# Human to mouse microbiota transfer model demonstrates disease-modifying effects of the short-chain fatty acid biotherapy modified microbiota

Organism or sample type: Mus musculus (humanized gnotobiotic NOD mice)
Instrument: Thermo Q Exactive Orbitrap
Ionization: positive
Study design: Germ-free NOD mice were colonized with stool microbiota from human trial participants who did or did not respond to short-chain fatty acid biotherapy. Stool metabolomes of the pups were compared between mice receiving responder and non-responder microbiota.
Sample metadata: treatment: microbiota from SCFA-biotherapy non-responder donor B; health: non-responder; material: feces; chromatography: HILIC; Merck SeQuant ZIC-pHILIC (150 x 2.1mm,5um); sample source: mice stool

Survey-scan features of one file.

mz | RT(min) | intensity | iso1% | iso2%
396.187 | 12.93 | 1.3e6 | - | -
215.103 | 12.93 | 1.2e6 | - | -
286.091 | 12.94 | 4.4e6 | - | -
701.494 | 12.94 | 2.6e6 | 45 | -
350.096 | 12.94 | 2.4e6 | - | -
426.210 | 12.94 | 2.1e6 | - | -
204.098 | 12.94 | 1.9e6 | - | -
393.187 | 12.94 | 1.3e6 | - | -
356.157 | 12.96 | 1.9e6 | - | -
278.093 | 12.96 | 1.5e6 | - | -
380.185 | 12.96 | 1.3e6 | - | -
208.181 | 12.96 | 1.2e6 | - | -
169.059 | 12.96 | 1.2e6 | - | -
192.139 | 12.97 | 1.1e6 | - | -
161.131 | 12.99 | 4.6e6 | - | -
202.108 | 12.99 | 3.0e6 | - | -
188.103 | 12.99 | 2.1e6 | - | -
160.183 | 12.99 | 2.0e6 | - | -
382.170 | 12.99 | 1.1e6 | - | -
160.115 | 13.00 | 5.6e6 | - | -
269.113 | 13.00 | 4.2e6 | - | -
227.064 | 13.00 | 4.0e6 | - | -
275.136 | 13.00 | 4.0e6 | - | -
261.108 | 13.00 | 2.4e6 | - | -
203.103 | 13.00 | 2.0e6 | - | -
135.085 | 13.00 | 1.9e6 | - | -
350.145 | 13.00 | 1.3e6 | - | -
161.092 | 13.02 | 2.4e6 | - | -
226.046 | 13.02 | 2.0e6 | - | -
345.046 | 13.02 | 2.0e6 | - | -
237.097 | 13.02 | 1.9e6 | - | -
314.183 | 13.02 | 1.2e6 | - | -
321.148 | 13.02 | 1.2e6 | - | -
248.027 | 13.02 | 1.1e6 | - | -
397.160 | 13.02 | 1.1e6 | - | -
323.064 | 13.03 | 3.7e6 | - | -
123.044 | 13.03 | 3.3e6 | - | -
147.077 | 13.03 | 1.7e6 | - | -
232.082 | 13.03 | 1.5e6 | - | -
88.076 | 13.03 | 1.4e6 | - | -
234.109 | 13.03 | 1.1e6 | - | -
272.076 | 13.03 | 1.1e6 | - | -
347.124 | 13.05 | 4.3e6 | - | -
192.109 | 13.05 | 3.9e6 | - | -
300.130 | 13.05 | 2.4e6 | - | -
302.122 | 13.05 | 1.7e6 | - | -
329.171 | 13.05 | 1.7e6 | - | -
291.140 | 13.05 | 1.2e6 | - | -
219.143 | 13.05 | 1.1e6 | - | -
364.199 | 13.06 | 3.9e6 | - | -
348.146 | 13.06 | 2.2e6 | - | -
119.049 | 13.06 | 1.9e6 | - | -
471.191 | 13.06 | 1.4e6 | - | -
309.139 | 13.06 | 1.3e6 | - | -
231.145 | 13.08 | 2.8e6 | - | -
202.096 | 13.08 | 2.7e6 | - | -
147.044 | 13.08 | 1.9e6 | - | -
204.064 | 13.08 | 1.3e6 | - | -
198.076 | 13.09 | 2.4e6 | - | -
400.173 | 13.09 | 2.0e6 | - | -
289.152 | 13.09 | 1.4e6 | - | -
298.102 | 13.11 | 2.7e6 | - | -
349.111 | 13.11 | 2.4e6 | - | -
314.145 | 13.11 | 2.4e6 | - | -
260.149 | 13.11 | 1.7e6 | - | -
220.082 | 13.12 | 3.8e6 | - | -
275.074 | 13.12 | 1.8e6 | - | -
283.166 | 13.12 | 1.7e6 | - | -
182.094 | 13.12 | 1.3e6 | - | -
320.103 | 13.12 | 1.3e6 | - | -
254.124 | 13.12 | 1.2e6 | - | -
247.129 | 13.14 | 5.9e6 | - | -
281.150 | 13.14 | 5.8e6 | 27 | -
274.092 | 13.14 | 4.5e6 | - | -
305.085 | 13.14 | 3.6e6 | - | -
127.069 | 13.14 | 1.7e6 | - | -
302.087 | 13.14 | 1.6e6 | - | -
187.072 | 13.14 | 1.5e6 | - | -
418.196 | 13.14 | 1.4e6 | - | -
225.037 | 13.14 | 1.4e6 | - | -
336.092 | 13.15 | 1.9e6 | - | -
188.036 | 13.15 | 1.9e6 | - | -
357.179 | 13.18 | 3.3e6 | - | -
430.157 | 13.18 | 1.6e6 | - | -
246.061 | 13.20 | 1.3e6 | - | -
376.122 | 13.21 | 1.7e6 | - | -
390.107 | 13.21 | 1.5e6 | - | -
244.118 | 13.23 | 1.9e6 | - | -
320.146 | 13.24 | 6.1e6 | - | -
274.188 | 13.24 | 4.7e6 | - | -
415.171 | 13.24 | 1.9e6 | - | -
172.067 | 13.24 | 1.5e6 | - | -
239.151 | 13.24 | 1.5e6 | - | -
286.177 | 13.24 | 1.2e6 | - | -
408.117 | 13.26 | 1.4e6 | - | -
190.119 | 13.28 | 3.6e6 | - | -
256.093 | 13.28 | 2.8e6 | - | -
301.103 | 13.28 | 2.1e6 | - | -
262.092 | 13.29 | 1.2e6 | - | -
374.240 | 13.31 | 5.9e6 | - | -
380.182 | 13.31 | 3.0e6 | - | -
233.064 | 13.31 | 1.5e6 | - | -
336.129 | 13.31 | 1.3e6 | - | -
267.135 | 13.32 | 3.9e6 | - | -
187.624 | 13.32 | 2.6e6 | - | -
194.103 | 13.32 | 2.5e6 | - | -
285.157 | 13.32 | 1.8e6 | - | -
280.212 | 13.32 | 1.2e6 | - | -
451.193 | 13.32 | 1.1e6 | - | -
362.144 | 13.34 | 3.8e6 | - | -
357.141 | 13.34 | 2.3e6 | - | -
217.155 | 13.34 | 1.2e6 | - | -
400.241 | 13.34 | 1.1e6 | - | -
197.090 | 13.35 | 1.9e6 | - | -
450.124 | 13.35 | 1.7e6 | - | -
375.243 | 13.35 | 1.2e6 | - | -
247.093 | 13.37 | 1.7e6 | - | -
599.857 | 13.37 | 1.1e6 | 86 | -
418.229 | 13.37 | 1.1e6 | - | -
292.153 | 13.38 | 1.9e6 | - | -
318.082 | 13.38 | 1.6e6 | - | -
246.134 | 13.38 | 1.2e6 | - | -
253.155 | 13.38 | 1.2e6 | - | -
329.147 | 13.38 | 1.1e6 | - | -
246.182 | 13.40 | 4.0e6 | - | -
262.140 | 13.40 | 3.3e6 | - | -
386.166 | 13.40 | 1.6e6 | - | -
281.112 | 13.40 | 1.4e6 | - | -
464.253 | 13.41 | 4.1e6 | - | -
255.146 | 13.41 | 3.3e6 | - | -
297.119 | 13.41 | 1.7e6 | - | -
289.139 | 13.41 | 1.7e6 | - | -
310.114 | 13.41 | 1.5e6 | - | -
192.124 | 13.43 | 4.3e6 | - | -
429.144 | 13.43 | 1.6e6 | - | -
339.155 | 13.43 | 1.3e6 | - | -
319.151 | 13.44 | 3.1e6 | - | -
211.606 | 13.44 | 1.7e6 | - | -
402.151 | 13.46 | 3.0e6 | - | -
351.129 | 13.46 | 1.3e6 | - | -
351.158 | 13.47 | 1.9e6 | - | -
327.151 | 13.47 | 1.7e6 | - | -
442.144 | 13.50 | 1.5e6 | - | -
347.157 | 13.52 | 2.5e6 | - | -
335.146 | 13.52 | 2.5e6 | - | -
318.131 | 13.52 | 2.2e6 | - | -
275.161 | 13.52 | 1.6e6 | - | -
465.256 | 13.52 | 1.4e6 | - | -
401.168 | 13.52 | 1.4e6 | - | -
143.082 | 13.52 | 1.2e6 | - | -
323.183 | 13.53 | 5.2e6 | 20 | 28
360.166 | 13.53 | 4.9e6 | - | -
332.133 | 13.53 | 4.6e6 | - | -
370.197 | 13.53 | 3.5e6 | - | -
219.135 | 13.53 | 1.1e6 | - | -
436.241 | 13.55 | 2.9e6 | - | -
355.150 | 13.55 | 1.3e6 | - | -
314.124 | 13.55 | 1.2e6 | - | -
325.139 | 13.55 | 1.1e6 | - | -
228.098 | 13.56 | 2.4e6 | - | -
296.161 | 13.56 | 2.4e6 | - | -
209.619 | 13.56 | 1.2e6 | - | -
346.198 | 13.58 | 1.7e6 | - | -
333.214 | 13.58 | 1.1e6 | - | -
396.187 | 13.58 | 1.1e6 | - | -
304.151 | 13.61 | 4.8e6 | - | -
274.104 | 13.61 | 3.1e6 | 18 | -
399.138 | 13.61 | 1.9e6 | - | -
189.124 | 13.61 | 1.4e6 | - | -
401.196 | 13.61 | 1.2e6 | - | -
239.140 | 13.63 | 5.4e6 | - | -
357.166 | 13.64 | 1.9e6 | - | -
408.235 | 13.64 | 1.4e6 | - | -
118.087 | 13.66 | 4.9e6 | - | -
377.155 | 13.66 | 3.4e6 | - | -
407.166 | 13.66 | 3.2e6 | - | -
287.124 | 13.66 | 3.2e6 | - | -
364.199 | 13.66 | 1.8e6 | - | -
303.119 | 13.67 | 4.2e6 | 16 | -
164.092 | 13.67 | 2.9e6 | - | -
384.213 | 13.67 | 2.0e6 | - | -
335.162 | 13.67 | 1.9e6 | - | -
95.060 | 13.67 | 1.7e6 | - | -
245.125 | 13.70 | 3.0e6 | - | -
240.098 | 13.70 | 1.6e6 | - | -
328.139 | 13.70 | 1.1e6 | - | -
140.035 | 13.72 | 5.6e6 | - | -
248.125 | 13.72 | 2.8e6 | - | -
331.651 | 13.72 | 2.0e6 | - | -
212.041 | 13.72 | 1.9e6 | - | -
132.066 | 13.73 | 1.8e6 | - | -
288.120 | 13.73 | 1.3e6 | - | -
294.182 | 13.73 | 1.2e6 | - | -
150.076 | 13.75 | 1.9e6 | - | -
287.088 | 13.75 | 1.1e6 | - | -
210.040 | 13.76 | 1.8e6 | - | -
376.172 | 13.76 | 1.8e6 | - | -
286.054 | 13.78 | 5.5e6 | 13 | -
378.177 | 13.78 | 3.3e6 | - | -
169.074 | 13.78 | 2.3e6 | - | -
